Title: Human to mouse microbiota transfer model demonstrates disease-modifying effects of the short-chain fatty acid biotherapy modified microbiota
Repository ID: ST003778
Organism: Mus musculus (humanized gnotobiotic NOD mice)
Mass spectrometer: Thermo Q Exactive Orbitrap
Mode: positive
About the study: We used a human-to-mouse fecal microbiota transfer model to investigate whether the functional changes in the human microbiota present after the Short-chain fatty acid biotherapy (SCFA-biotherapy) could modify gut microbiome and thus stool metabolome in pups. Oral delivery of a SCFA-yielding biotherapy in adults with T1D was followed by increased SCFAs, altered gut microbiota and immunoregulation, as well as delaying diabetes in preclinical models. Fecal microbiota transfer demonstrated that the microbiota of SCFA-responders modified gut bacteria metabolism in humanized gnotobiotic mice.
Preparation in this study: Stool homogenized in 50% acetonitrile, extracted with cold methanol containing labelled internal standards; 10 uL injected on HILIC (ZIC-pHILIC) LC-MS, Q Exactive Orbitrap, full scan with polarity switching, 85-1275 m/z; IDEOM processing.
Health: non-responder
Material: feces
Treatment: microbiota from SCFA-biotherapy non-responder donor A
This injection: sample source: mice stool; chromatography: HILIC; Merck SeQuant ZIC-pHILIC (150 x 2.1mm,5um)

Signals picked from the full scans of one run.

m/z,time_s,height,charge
334.1772,526,1.1e6,-
278.1247,527,4.5e6,-
410.1305,527,3.3e6,-
382.1138,527,2.6e6,-
215.0923,527,2.4e6,-
409.1711,527,1.2e6,-
313.1765,527,1.2e6,-
251.1394,527,1.0e6,-
324.1584,528,2.4e6,-
283.0798,528,1.4e6,-
448.2173,528,1.2e6,-
394.1626,529,1.1e6,-
302.1601,529,1.1e6,-
225.1237,530,5.1e6,-
126.0916,530,1.5e6,-
310.1772,530,1.4e6,-
341.1341,530,1.1e6,-
341.2633,530,1.0e6,-
229.0984,531,2.3e6,-
123.0444,531,1.1e6,-
250.0714,532,1.1e6,-
435.2361,533,2.8e6,-
244.0985,533,1.6e6,-
204.0444,533,1.6e6,-
212.1287,533,1.2e6,-
458.3346,533,1.1e6,-
407.1923,533,1.0e6,-
399.1775,533,1.8e6,-
507.2565,533,1.1e6,-
284.1489,534,3.7e6,-
330.1183,534,2.6e6,-
465.2717,534,1.6e6,-
276.0879,534,1.6e6,-
415.1723,534,1.0e6,-
185.0927,535,2.0e6,-
331.1294,535,1.7e6,-
252.1439,535,1.2e6,-
304.0822,535,1.1e6,-
215.1394,536,3.8e6,-
301.1390,536,2.6e6,-
343.1520,536,2.4e6,-
288.1239,536,2.1e6,-
279.0958,536,2.0e6,-
136.0760,536,1.4e6,-
360.1290,536,1.3e6,-
423.1762,536,1.1e6,-
204.0872,537,4.2e6,-
300.1208,537,4.1e6,1
238.0937,537,2.5e6,-
149.0813,537,1.2e6,-
221.0926,537,1.2e6,-
437.1914,537,1.1e6,-
318.0985,537,1.1e6,-
307.1027,538,1.5e6,-
192.0776,538,1.1e6,-
432.1499,538,1.1e6,-
382.2088,538,1.0e6,-
397.1619,539,1.2e6,-
260.0923,540,2.5e6,-
357.1819,540,1.5e6,-
333.1446,541,2.0e6,-
348.1653,541,1.1e6,-
246.1238,541,1.0e6,-
335.1608,541,1.0e6,-
470.2152,542,1.4e6,-
232.0819,542,1.3e6,-
234.0770,543,5.0e6,-
99.0555,543,2.2e6,-
166.1079,543,1.7e6,-
393.2498,543,1.7e6,-
277.1185,543,1.6e6,-
178.0868,543,1.4e6,-
143.0818,543,1.1e6,-
291.1311,543,9.8e5,-
234.1341,543,3.7e6,-
210.0877,543,1.7e6,-
380.1816,543,1.2e6,-
273.1171,543,1.1e6,-
324.1443,544,4.2e6,-
308.1975,544,3.7e6,-
231.1143,544,2.9e6,-
114.0552,544,1.1e6,-
267.1208,544,1.0e6,-
117.0548,545,3.0e6,-
230.0483,545,2.0e6,-
361.1397,545,1.4e6,-
332.1601,545,1.4e6,-
255.1454,545,1.2e6,-
294.1346,545,1.0e6,-
362.1233,545,9.9e5,-
316.1385,546,3.8e6,-
376.1599,546,2.4e6,-
349.1608,546,2.2e6,-
253.1553,546,2.1e6,-
296.1623,546,2.1e6,-
289.2125,546,1.8e6,-
298.1477,546,1.6e6,-
421.1611,546,1.4e6,-
394.1979,546,1.3e6,-
248.0782,546,1.2e6,-
271.1001,546,1.2e6,-
190.0718,546,1.1e6,-
317.1702,546,1.1e6,-
191.0821,547,2.1e6,-
395.1451,547,1.0e6,-
188.1288,547,9.7e5,-
239.1395,548,3.1e6,-
369.1657,548,2.2e6,-
240.1348,548,1.7e6,-
383.1460,548,1.1e6,-
203.1030,551,2.4e6,-
396.1288,551,1.7e6,-
391.2378,551,1.6e6,-
185.0814,551,1.3e6,-
168.1023,551,1.1e6,-
186.1243,552,2.1e6,-
270.1176,552,1.7e6,-
357.1649,552,1.4e6,-
247.0915,552,1.3e6,-
159.0769,552,1.2e6,-
359.1975,552,1.2e6,-
199.0607,552,1.1e6,-
286.1075,553,3.3e6,-
349.1399,553,2.7e6,-
400.1596,553,2.0e6,-
264.1225,553,1.7e6,-
315.6863,553,1.2e6,-
726.4506,553,1.2e6,-
365.1711,553,1.1e6,-
304.1029,553,1.0e6,-
171.0769,553,5.1e6,-
322.1438,553,3.6e6,-
210.1132,553,3.1e6,-
209.1025,553,2.5e6,-
208.0836,553,2.5e6,-
180.1190,553,1.8e6,-
173.0813,553,1.7e6,-
155.0706,553,1.6e6,-
336.1922,553,1.5e6,-
337.1762,553,1.1e6,-
399.1500,553,1.0e6,-
220.1084,554,2.1e6,-
238.1441,554,1.4e6,-
278.1140,554,1.1e6,-
353.1348,554,1.1e6,-
282.1200,555,3.7e6,-
216.0698,555,2.7e6,-
334.1290,555,2.2e6,-
212.1288,555,1.7e6,-
194.1182,555,1.4e6,-
338.1719,555,1.3e6,-
146.0602,555,1.1e6,-
232.0611,555,1.1e6,-
366.2138,556,1.3e6,-
215.0855,556,1.1e6,-
150.1128,557,3.4e6,-
286.1421,557,3.3e6,-
215.1248,557,2.2e6,-
387.2719,557,2.2e6,-
338.1422,557,1.2e6,-
218.0927,558,1.8e6,-
215.1204,558,1.6e6,-
295.1593,558,9.8e5,-
305.1502,559,1.3e6,-
172.1085,560,3.6e6,-
293.1115,560,2.5e6,-
239.1226,560,2.2e6,-
276.1586,560,1.8e6,-
327.1270,560,1.6e6,-
463.1786,560,1.4e6,-
263.1025,560,1.3e6,-
441.1933,560,1.2e6,-
208.1184,561,3.5e6,-
99.0442,561,2.3e6,-
175.1083,561,2.1e6,-
272.1270,561,2.1e6,-
257.1500,561,1.7e6,-
367.1499,561,1.4e6,-
444.3187,561,1.2e6,-
293.7004,561,1.2e6,-
253.1298,561,1.0e6,-
161.0925,561,1.0e6,-
291.1080,562,4.9e6,-
208.0645,562,4.4e6,-
284.1254,562,4.1e6,-
269.1497,562,2.4e6,-
293.1498,562,2.2e6,-
215.0815,562,1.9e6,-
218.0817,562,1.9e6,-
214.0915,562,1.0e6,-
295.1282,563,4.9e6,-
409.1723,563,2.5e6,-
382.1498,563,1.5e6,-
158.1180,563,1.3e6,-
278.0887,563,4.5e6,-
111.0441,563,3.8e6,-
274.1492,563,3.2e6,-
275.0755,563,2.0e6,-
326.1591,563,1.6e6,-
194.1401,563,1.1e6,-
